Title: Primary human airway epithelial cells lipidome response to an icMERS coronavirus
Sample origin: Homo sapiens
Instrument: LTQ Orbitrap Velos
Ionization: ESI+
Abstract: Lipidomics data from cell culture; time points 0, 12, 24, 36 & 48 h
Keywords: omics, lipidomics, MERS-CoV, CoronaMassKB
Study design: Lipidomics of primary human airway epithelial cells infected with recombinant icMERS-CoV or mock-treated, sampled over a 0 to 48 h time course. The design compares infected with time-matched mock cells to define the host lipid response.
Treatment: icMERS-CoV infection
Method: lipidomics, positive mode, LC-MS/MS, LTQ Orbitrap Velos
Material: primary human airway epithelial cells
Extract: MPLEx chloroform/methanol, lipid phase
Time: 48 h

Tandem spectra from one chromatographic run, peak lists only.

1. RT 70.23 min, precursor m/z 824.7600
523.586 33
524.575 92
525.544 88
549.564 23
550.586 77
551.549 100
552.556 35
553.571 39
564.570 11
565.575 14
577.597 16
578.580 63
579.567 95
807.802 33

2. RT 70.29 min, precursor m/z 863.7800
562.589 31
563.558 76
564.579 65
565.597 34
566.584 25
576.585 32
577.606 57
578.577 52
589.577 27
590.599 42
591.691 55
592.644 48
845.959 23
846.861 100

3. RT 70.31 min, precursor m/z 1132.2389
268.300 4
296.332 23
324.363 6
534.599 4
546.371 4
552.609 95
562.630 5
580.641 100

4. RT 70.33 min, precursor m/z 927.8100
601.640 5
602.647 13
603.653 20
604.660 18
605.678 9
626.660 5
627.639 12
628.645 18
629.641 12
630.750 13
655.652 5
892.929 9
910.208 19
910.925 100

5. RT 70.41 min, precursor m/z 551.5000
123.099 14
137.126 16
211.210 26
221.238 14
237.260 30
238.268 20
239.258 100
240.204 11
265.327 35
313.375 16
314.352 25
322.395 11
495.560 11
534.721 68

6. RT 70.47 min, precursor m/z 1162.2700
296.332 7
297.335 5
324.363 6
325.367 5
563.632 5
580.640 51
581.643 100
582.647 47

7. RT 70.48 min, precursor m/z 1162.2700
580.789 52
581.745 100
582.733 50

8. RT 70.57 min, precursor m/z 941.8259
602.700 8
617.717 8
642.691 14
643.701 15
658.138 11
659.617 16
660.673 9
677.890 8
881.980 8
905.924 11
907.055 13
923.144 19
924.007 52
925.019 100

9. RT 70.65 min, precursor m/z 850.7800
548.608 7
549.564 28
550.615 83
551.600 92
552.616 20
553.632 19
575.604 15
576.638 61
577.619 98
578.620 90
579.602 100
604.647 14
605.621 21
833.854 40

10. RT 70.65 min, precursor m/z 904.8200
577.675 8
602.677 18
603.635 51
604.665 77
605.646 69
606.636 38
607.663 24
623.611 31
625.632 12
632.734 9
633.760 7
869.882 11
886.961 10
887.927 100

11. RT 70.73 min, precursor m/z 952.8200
601.604 5
603.636 7
626.657 4
627.643 24
628.619 26
629.623 49
630.635 18
631.638 20
652.625 7
653.609 24
655.657 9
917.988 11
934.993 11
935.903 100

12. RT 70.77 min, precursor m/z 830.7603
184.053 34
547.641 64
548.695 12
559.574 10
561.607 13
564.677 10
573.615 22
574.654 54
575.589 10
645.782 9
689.760 19
794.972 9
812.924 100
813.890 39

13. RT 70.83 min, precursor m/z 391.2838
71.074 12
113.060 27
148.987 95
166.996 19
261.055 25
279.140 100
299.288 4
373.296 10

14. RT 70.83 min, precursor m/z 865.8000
527.550 20
564.611 56
565.613 100
566.612 82
578.629 29
579.628 47
580.624 39
590.621 17
591.605 38
592.616 40
605.637 21
606.637 20
847.854 15
848.872 56

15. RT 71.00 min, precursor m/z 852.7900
550.629 5
551.624 25
552.618 62
553.606 62
577.616 24
578.663 92
579.605 100
580.548 5
607.620 5
835.868 19

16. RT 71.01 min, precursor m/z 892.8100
553.650 39
554.554 66
572.579 37
577.533 38
590.614 35
591.630 70
592.617 85
593.598 97
605.665 42
606.725 46
607.647 31
619.634 45
874.956 58
875.888 100

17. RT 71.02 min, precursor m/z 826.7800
524.560 9
525.561 9
538.608 6
539.593 6
551.666 26
552.634 91
553.587 100
566.611 5
567.613 7
580.637 8
581.693 9

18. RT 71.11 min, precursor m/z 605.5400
135.097 9
247.297 24
248.262 25
265.290 100
266.285 96
267.327 24
321.337 26
322.330 31
323.320 13
339.367 8
340.363 16
530.613 25
531.611 20
586.681 8

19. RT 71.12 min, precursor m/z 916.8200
590.626 11
591.662 15
603.658 15
604.652 14
605.663 13
615.671 11
616.666 36
617.644 46
618.646 12
619.661 13
630.710 12
631.685 18
881.887 18
899.926 100

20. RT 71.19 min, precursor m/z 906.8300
603.649 8
604.665 25
605.651 70
606.637 100
607.634 65
625.637 19
889.927 36

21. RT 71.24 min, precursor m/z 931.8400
603.682 16
604.689 31
605.667 52
606.660 36
629.671 10
630.687 49
631.691 97
632.668 84
633.641 9
634.683 5
896.964 11
914.197 12
914.970 100

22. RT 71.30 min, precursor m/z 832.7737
97.102 6
109.102 6
184.074 100
185.077 13
264.270 18
267.267 8
282.279 16
300.291 8
330.831 4
395.128 5
543.782 4
566.546 5
603.530 5
813.578 5

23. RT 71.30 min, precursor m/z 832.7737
184.118 17
355.234 19
504.577 27
535.632 16
549.664 58
550.658 18
561.673 23
563.719 32
564.741 29
575.592 57
576.688 99
592.692 14
814.981 100
815.864 48

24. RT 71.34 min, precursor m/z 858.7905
95.086 6
142.835 5
151.930 5
176.118 5
184.073 100
265.250 5
298.230 6
303.754 6
429.340 5
575.519 6
586.399 6
611.940 6
628.538 6
671.908 5

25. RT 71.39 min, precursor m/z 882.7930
577.736 5
578.667 5
597.586 14
598.623 10
599.605 91
600.588 50
601.532 7
602.615 5
625.609 100
626.611 26
627.683 7
628.694 7
865.063 7
865.869 14

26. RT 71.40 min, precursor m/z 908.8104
599.601 12
600.714 8
603.620 7
604.621 5
623.601 10
624.724 7
625.597 100
626.581 49
627.570 12
628.613 6
651.672 15
652.602 9
891.993 5

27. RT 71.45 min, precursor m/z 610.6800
591.866 100
592.869 11

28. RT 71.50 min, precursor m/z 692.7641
370.367 6
674.008 4
675.137 28
675.782 100
676.404 5

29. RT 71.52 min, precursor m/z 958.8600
605.645 12
606.642 12
607.673 8
625.636 21
632.656 7
633.678 10
651.676 17
657.695 21
658.703 31
659.694 18
677.639 58
923.957 9
941.016 15
941.970 100

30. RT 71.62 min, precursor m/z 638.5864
300.297 8
311.368 14
358.655 11
367.332 8
400.410 8
450.527 11
520.682 14
548.744 27
578.559 15
582.395 14
606.847 7
619.859 9
620.724 100
621.787 50

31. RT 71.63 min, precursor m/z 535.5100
296.360 100

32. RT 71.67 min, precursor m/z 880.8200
551.686 4
552.590 9
553.620 10
577.664 23
578.655 75
579.643 100
580.636 71
581.625 71
605.681 16
606.664 64
607.626 78
863.945 23

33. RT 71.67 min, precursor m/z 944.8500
604.614 9
605.628 12
617.649 12
618.666 21
619.642 22
629.659 7
630.657 18
631.665 21
643.685 17
644.693 38
645.688 51
909.962 14
927.178 14
927.960 100

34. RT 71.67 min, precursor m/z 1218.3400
296.332 9
297.335 6
352.394 9
353.398 7
591.663 5
608.671 48
609.675 100
610.679 47

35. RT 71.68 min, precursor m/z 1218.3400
608.814 50
609.798 100
610.763 50

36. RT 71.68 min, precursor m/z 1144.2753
505.168 24
583.525 40
793.598 34
853.135 73
863.845 30
892.489 89
940.642 28
957.882 39
1006.932 25
1099.245 34
1108.936 37
1115.510 26
1126.254 100
1127.073 63

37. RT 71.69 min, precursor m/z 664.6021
328.359 7
338.378 5
352.394 16
356.389 53
439.216 5
440.210 8
495.266 45
496.270 100
551.330 25
552.333 93
608.397 27
632.670 6

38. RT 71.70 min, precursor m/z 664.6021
356.421 9
369.421 18
552.470 10
607.564 16
608.501 100
629.689 5
632.820 4
646.770 17
647.746 12

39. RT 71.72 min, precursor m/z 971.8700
619.725 8
631.668 9
632.698 12
644.672 12
646.652 8
658.782 8
670.916 10
671.732 13
672.719 19
911.735 10
936.977 17
953.130 22
954.152 40
954.957 100

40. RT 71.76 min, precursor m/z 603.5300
135.131 6
149.115 7
163.155 5
247.266 24
265.274 100
321.333 30
339.327 28
529.543 23
547.537 5

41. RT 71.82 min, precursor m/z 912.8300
266.308 8
561.671 6
589.646 12
613.624 9
626.763 7
627.646 40
628.676 91
629.643 100
630.647 24
654.729 11
655.697 24
656.793 8
894.977 37
895.926 73

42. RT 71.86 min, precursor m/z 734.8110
184.026 11
716.088 5
716.943 16
717.819 100

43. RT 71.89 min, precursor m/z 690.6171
95.086 87
99.115 47
123.117 61
172.186 43
184.074 100
224.836 52
254.228 41
378.401 56
380.297 46
527.724 49
542.766 43

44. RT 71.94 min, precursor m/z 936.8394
625.615 26
626.623 15
627.626 22
628.629 10
631.694 4
651.631 30
652.663 17
653.637 100
654.649 34
655.652 11
679.664 16
919.068 5
920.026 15

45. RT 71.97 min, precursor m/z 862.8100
563.592 100
565.640 13
577.583 70
578.587 37
579.595 24
580.567 17
589.677 43
591.653 22
603.634 35
604.562 23
605.584 38
606.678 21
844.838 15
845.841 34

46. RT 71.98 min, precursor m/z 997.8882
603.624 11
629.591 9
630.789 11
650.726 11
678.807 14
682.600 11
714.868 9
715.796 13
745.601 10
938.118 11
961.833 13
963.167 22
979.989 100
981.017 48

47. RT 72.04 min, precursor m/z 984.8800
604.692 6
631.715 9
632.708 11
633.760 9
656.733 12
657.714 14
658.694 10
659.711 10
683.754 8
684.743 24
685.727 26
950.005 10
967.002 29
967.990 100

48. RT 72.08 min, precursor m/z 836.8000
535.672 9
537.584 78
549.539 26
551.578 45
563.541 100
565.590 48
577.531 55
578.841 8
579.610 14
591.688 9
776.973 6
777.712 10
818.996 25
819.888 22

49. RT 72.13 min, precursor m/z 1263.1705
603.759 11
650.614 100
658.563 46
659.555 16
676.696 27
700.672 29
701.710 48
702.721 49
730.262 13
1068.800 15
1107.161 11
1244.468 11
1245.386 60
1246.261 17

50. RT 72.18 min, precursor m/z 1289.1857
651.453 8
659.762 9
686.556 9
700.656 45
701.786 100
702.750 18
703.710 11
728.881 14
729.799 9
1026.169 9
1091.043 8
1216.753 8
1255.017 9
1272.246 21

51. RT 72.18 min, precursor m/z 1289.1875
630.653 11
650.418 21
652.682 9
658.633 8
679.794 8
700.680 100
701.675 71
702.739 20
728.566 52
907.765 9
1229.373 34
1243.751 9
1271.543 42
1280.824 15

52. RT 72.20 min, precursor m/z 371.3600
135.026 47
162.141 45
204.179 56
217.156 51
235.272 50
244.222 100
245.189 77
258.206 53
259.313 68
260.239 62
261.287 73
275.260 65
288.275 53
289.333 76

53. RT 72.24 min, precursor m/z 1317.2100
686.674 36
700.696 38
701.655 46
702.919 12
712.693 37
714.677 100
728.570 22
729.848 35
730.742 17
742.782 23
756.671 37
784.818 51
1011.115 11
1308.910 15

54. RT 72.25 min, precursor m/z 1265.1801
624.690 22
650.439 100
651.585 23
652.784 20
678.645 33
700.632 13
703.708 18
900.135 11
1052.216 19
1205.371 14
1229.146 13
1245.633 17
1247.380 48
1258.745 11

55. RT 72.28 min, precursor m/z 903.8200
578.638 6
602.699 5
603.718 53
604.648 100
605.594 4
606.642 4
630.652 6
886.844 30

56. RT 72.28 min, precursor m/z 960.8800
603.650 17
604.657 46
605.631 41
631.701 12
632.683 39
633.680 36
658.715 4
659.746 28
660.713 89
661.686 100
925.945 5
943.062 10
943.972 62

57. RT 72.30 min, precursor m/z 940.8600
266.291 6
589.701 6
617.656 7
629.652 7
641.736 11
655.661 38
656.667 98
657.644 100
658.661 8
682.679 9
683.635 11
921.997 9
923.089 20
923.955 59

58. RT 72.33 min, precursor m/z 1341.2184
700.708 37
701.645 100
712.742 28
728.772 36
735.089 24
737.698 31
742.670 53
755.707 48
756.601 25
784.739 54
785.815 37
1181.047 21
1296.293 24
1324.422 51

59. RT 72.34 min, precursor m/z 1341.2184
341.307 20
700.650 100
701.751 25
728.802 48
736.824 38
741.050 26
742.804 58
754.735 42
784.904 35
1072.923 23
1075.028 34
1311.667 34
1323.515 59
1324.607 29

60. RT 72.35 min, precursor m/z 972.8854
604.672 11
646.758 10
647.780 8
648.853 9
671.756 11
672.699 15
673.755 21
674.706 29
675.747 10
676.801 12
938.993 11
955.369 9
956.087 41
956.993 100

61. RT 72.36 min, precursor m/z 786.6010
184.039 100
503.652 4
767.906 5
768.958 11

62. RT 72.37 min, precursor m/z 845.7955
184.033 7
321.314 7
561.651 5
563.587 84
577.611 21
589.621 100
591.703 11
603.639 10
609.838 9
660.759 7
827.903 11

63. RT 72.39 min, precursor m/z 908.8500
578.626 4
579.645 7
580.674 9
581.671 8
605.693 23
606.682 81
607.666 100
608.686 27
609.679 30
634.729 12
635.708 16
891.984 12

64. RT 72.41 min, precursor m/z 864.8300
537.667 8
551.697 19
563.699 49
564.653 17
565.603 97
577.717 56
579.603 33
590.731 11
591.629 100
593.699 23
605.766 26
619.729 9
847.043 19
847.897 34

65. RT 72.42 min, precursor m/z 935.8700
579.589 30
580.625 21
605.644 21
606.653 47
607.640 71
608.652 52
632.669 38
633.662 86
634.662 100
635.671 88
636.649 69
661.651 31
662.684 29
918.948 57

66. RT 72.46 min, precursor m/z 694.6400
338.386 8
369.356 82
370.337 100
371.376 74
560.821 11
575.987 12
576.737 17
577.828 10
634.426 14
636.626 11
658.819 8
663.039 8
676.693 68
677.763 80

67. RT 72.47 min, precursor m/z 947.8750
577.594 24
578.622 43
592.592 32
619.746 27
620.694 45
646.646 22
647.665 62
648.769 100
660.708 41
673.600 22
674.792 52
691.885 39
930.080 90
931.029 84

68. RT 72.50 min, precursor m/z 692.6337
369.376 100
674.800 6
675.855 22

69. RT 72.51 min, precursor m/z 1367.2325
728.689 51
740.714 28
742.702 47
756.737 48
762.880 35
781.766 22
784.844 97
785.809 26
805.687 20
981.953 22
1165.079 29
1303.810 21
1349.418 100
1350.647 39

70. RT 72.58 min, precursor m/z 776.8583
370.397 8
758.023 6
759.160 38
759.897 100

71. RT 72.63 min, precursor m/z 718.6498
95.086 5
97.102 5
184.074 100
340.359 5
577.520 25

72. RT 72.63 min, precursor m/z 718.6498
184.121 12
369.380 96
380.343 6
564.895 5
577.612 100
658.820 9
699.838 5
700.739 26
701.701 27

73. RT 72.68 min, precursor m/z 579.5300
239.184 8
267.306 5
296.354 8
324.400 9
561.652 5
562.751 100

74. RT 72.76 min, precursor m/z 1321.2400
446.541 34
448.777 67
650.511 39
653.659 42
689.791 32
708.795 74
732.736 50
743.883 57
744.761 100
760.812 42
1015.215 58
1149.702 81
1265.674 91
1303.548 33

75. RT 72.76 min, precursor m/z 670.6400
303.363 8
361.318 7
371.394 56
539.661 7
551.892 7
552.793 19
553.727 100
569.450 7
610.668 16
612.029 6
634.023 6
635.626 13
652.728 49
653.560 32

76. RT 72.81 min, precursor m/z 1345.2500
742.775 36
757.626 6
758.864 10
770.775 4
784.778 100
1327.372 10

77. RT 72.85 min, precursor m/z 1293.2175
257.730 22
598.815 23
681.728 25
732.782 23
849.963 30
877.982 23
1027.010 25
1038.319 26
1040.551 26
1041.977 100
1258.999 33
1276.358 25
1277.660 36
1284.947 58

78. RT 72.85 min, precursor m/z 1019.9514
369.366 100
637.759 9
649.720 20
651.691 62
663.743 11
689.826 21
697.853 14
703.830 9
717.860 9
731.778 20
737.759 34
743.811 12
757.904 11
1002.125 18

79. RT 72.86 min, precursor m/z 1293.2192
661.770 26
664.474 16
680.670 28
712.547 13
861.219 14
906.783 19
925.053 18
1041.847 22
1124.270 14
1147.827 21
1271.344 14
1275.427 100
1276.213 22
1279.484 38

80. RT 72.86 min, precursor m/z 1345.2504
680.703 6
716.732 5
742.680 100
743.735 35
744.746 28
770.773 10
784.841 24
785.806 71
786.866 67
798.780 5
913.045 6
1311.648 11
1329.381 12
1330.508 9

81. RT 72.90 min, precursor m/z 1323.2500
562.841 26
712.652 24
736.786 31
746.725 29
758.636 32
970.898 27
1040.230 27
1067.444 31
1178.167 41
1261.638 30
1276.984 28
1279.250 39
1305.449 100
1306.665 59

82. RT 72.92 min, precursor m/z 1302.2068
622.164 5
689.531 5
690.529 4
700.651 21
715.658 13
741.802 6
742.752 100
743.664 11
1021.233 5
1061.925 6
1073.888 4
1230.779 9
1285.284 23
1295.086 7

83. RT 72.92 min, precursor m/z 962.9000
577.620 28
578.628 64
579.614 45
605.678 28
606.635 45
607.653 40
634.682 16
660.736 51
661.727 75
662.728 95
663.708 100
688.744 48
689.726 56
946.014 67

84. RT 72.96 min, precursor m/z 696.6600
311.336 14
329.282 9
369.336 87
371.324 100
382.462 5
566.552 4
576.635 5
577.782 7
635.883 6
636.505 11
669.982 6
677.889 13
678.664 43
679.646 38

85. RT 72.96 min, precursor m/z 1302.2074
575.849 25
694.888 30
714.742 85
715.729 100
740.852 44
741.750 29
743.777 73
934.201 26
1048.053 50
1178.338 28
1209.760 26
1242.405 34
1283.511 61
1284.347 70

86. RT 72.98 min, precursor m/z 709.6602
421.386 8
578.552 26
579.536 12
590.664 10
604.756 15
605.774 10
646.881 20
649.653 20
650.510 10
651.429 14
664.547 10
690.714 9
691.785 100
692.633 52

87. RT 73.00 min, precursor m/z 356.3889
338.400 100
339.356 16

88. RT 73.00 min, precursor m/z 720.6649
184.074 100
300.328 4
338.376 5
369.351 7

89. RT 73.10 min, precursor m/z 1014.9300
602.612 9
629.640 10
630.625 23
631.621 20
687.720 12
688.696 22
689.716 25
713.745 12
714.720 29
715.745 36
716.757 11
717.729 14
979.974 14
998.018 100

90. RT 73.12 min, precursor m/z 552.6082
296.351 8
356.434 100
534.667 17
535.694 10

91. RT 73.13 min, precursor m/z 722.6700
369.371 43
370.342 100
371.326 56
663.466 5
704.119 5
704.883 20
705.656 51
706.630 5
